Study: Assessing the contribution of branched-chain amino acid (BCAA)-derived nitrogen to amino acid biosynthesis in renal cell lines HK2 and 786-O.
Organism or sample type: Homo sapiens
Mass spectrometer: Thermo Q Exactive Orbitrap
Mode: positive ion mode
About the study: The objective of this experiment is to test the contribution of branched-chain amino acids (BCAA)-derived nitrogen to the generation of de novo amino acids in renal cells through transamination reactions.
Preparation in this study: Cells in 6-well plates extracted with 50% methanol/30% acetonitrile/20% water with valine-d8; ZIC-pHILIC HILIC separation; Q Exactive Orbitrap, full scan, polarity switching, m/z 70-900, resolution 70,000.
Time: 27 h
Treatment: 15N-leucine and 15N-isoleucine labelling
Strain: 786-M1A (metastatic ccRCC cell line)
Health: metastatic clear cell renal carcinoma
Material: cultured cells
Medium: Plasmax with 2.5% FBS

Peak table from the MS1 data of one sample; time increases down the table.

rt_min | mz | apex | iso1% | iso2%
8.87 | 358.196 | 1.5e5 | - | -
8.87 | 448.062 | 1.3e5 | - | -
8.87 | 528.069 | 1.1e5 | - | -
8.87 | 144.993 | 8.9e4 | - | -
8.89 | 385.128 | 9.2e5 | - | -
8.89 | 136.075 | 8.9e5 | - | -
8.89 | 288.252 | 7.3e5 | - | -
8.89 | 316.981 | 2.9e5 | - | -
8.89 | 233.063 | 2.8e5 | - | -
8.89 | 253.179 | 2.0e5 | - | -
8.89 | 260.221 | 1.8e5 | - | -
8.89 | 211.012 | 1.7e5 | - | -
8.89 | 252.048 | 1.3e5 | - | -
8.89 | 189.123 | 1.1e5 | - | -
8.89 | 596.215 | 1.1e5 | - | -
8.89 | 292.102 | 1.1e5 | - | -
8.91 | 235.912 | 9.4e5 | 8 | -
8.91 | 98.984 | 6.5e5 | - | -
8.91 | 191.110 | 5.2e5 | - | -
8.91 | 145.985 | 4.3e5 | - | -
8.91 | 141.138 | 3.7e5 | - | -
8.91 | 232.190 | 3.0e5 | - | -
8.91 | 120.061 | 1.7e5 | - | -
8.91 | 446.065 | 1.5e5 | - | -
8.91 | 126.006 | 1.5e5 | - | -
8.91 | 567.010 | 1.4e5 | - | -
8.91 | 245.149 | 1.3e5 | - | -
8.91 | 234.064 | 1.2e5 | - | -
8.91 | 588.992 | 1.2e5 | - | -
8.91 | 120.052 | 1.1e5 | - | -
8.91 | 155.118 | 1.1e5 | - | -
8.91 | 168.068 | 8.7e4 | - | -
8.91 | 205.085 | 8.6e4 | - | -
8.91 | 98.060 | 8.1e4 | - | -
8.93 | 420.014 | 4.1e5 | - | -
8.93 | 332.004 | 3.1e5 | - | -
8.93 | 310.112 | 2.8e5 | - | -
8.93 | 322.153 | 2.1e5 | - | -
8.93 | 125.107 | 2.0e5 | - | -
8.93 | 245.080 | 2.0e5 | - | -
8.93 | 670.043 | 1.8e5 | - | -
8.93 | 202.180 | 1.7e5 | - | -
8.93 | 120.070 | 1.4e5 | - | -
8.93 | 232.040 | 1.4e5 | - | -
8.93 | 121.062 | 1.2e5 | - | -
8.93 | 158.173 | 1.2e5 | - | -
8.93 | 297.147 | 1.0e5 | - | -
8.93 | 316.161 | 9.6e4 | - | -
8.95 | 196.080 | 4.2e5 | - | -
8.95 | 126.025 | 3.7e5 | - | -
8.95 | 213.094 | 3.4e5 | - | -
8.95 | 177.054 | 2.1e5 | - | -
8.95 | 351.113 | 2.0e5 | - | -
8.95 | 251.054 | 1.1e5 | - | -
8.95 | 383.217 | 1.1e5 | - | -
8.95 | 188.128 | 1.0e5 | - | -
8.95 | 199.180 | 1.0e5 | - | -
8.95 | 200.201 | 8.8e4 | - | -
8.97 | 126.016 | 4.0e5 | - | -
8.97 | 316.284 | 2.2e5 | - | -
8.97 | 126.036 | 2.2e5 | - | -
8.97 | 253.032 | 2.0e5 | - | -
8.97 | 376.050 | 1.7e5 | - | -
8.97 | 129.138 | 1.6e5 | - | -
8.97 | 485.107 | 1.3e5 | - | -
8.97 | 432.588 | 1.3e5 | - | -
8.97 | 109.101 | 1.3e5 | - | -
8.97 | 126.014 | 1.2e5 | - | -
8.97 | 400.027 | 1.1e5 | - | -
8.97 | 270.147 | 1.0e5 | - | -
8.97 | 126.030 | 9.2e4 | - | -
8.97 | 331.152 | 8.7e4 | - | -
8.97 | 495.109 | 8.7e4 | - | -
8.99 | 108.011 | 6.0e5 | - | -
8.99 | 398.032 | 6.0e5 | - | -
8.99 | 359.091 | 5.2e5 | - | -
8.99 | 523.046 | 4.4e5 | 15 | 22
8.99 | 212.103 | 3.5e5 | - | -
8.99 | 189.030 | 2.7e5 | - | -
8.99 | 570.178 | 2.7e5 | 12 | -
8.99 | 148.042 | 2.0e5 | - | -
8.99 | 246.021 | 1.9e5 | - | -
8.99 | 648.061 | 1.8e5 | - | -
8.99 | 501.064 | 1.8e5 | - | -
8.99 | 273.018 | 1.5e5 | - | -
8.99 | 692.024 | 1.3e5 | - | -
8.99 | 275.257 | 1.3e5 | - | -
8.99 | 626.079 | 1.2e5 | - | -
8.99 | 252.003 | 1.1e5 | - | -
8.99 | 246.133 | 9.9e4 | - | -
8.99 | 203.223 | 8.5e4 | - | -
8.99 | 681.033 | 8.5e4 | - | -
9.01 | 350.112 | 6.8e5 | - | -
9.01 | 315.157 | 6.7e5 | - | -
9.01 | 195.087 | 6.3e5 | 14 | -
9.01 | 194.117 | 4.6e5 | - | -
9.01 | 127.021 | 4.4e5 | - | -
9.01 | 212.105 | 3.9e5 | - | -
9.01 | 248.112 | 2.1e5 | - | -
9.01 | 229.118 | 2.0e5 | - | -
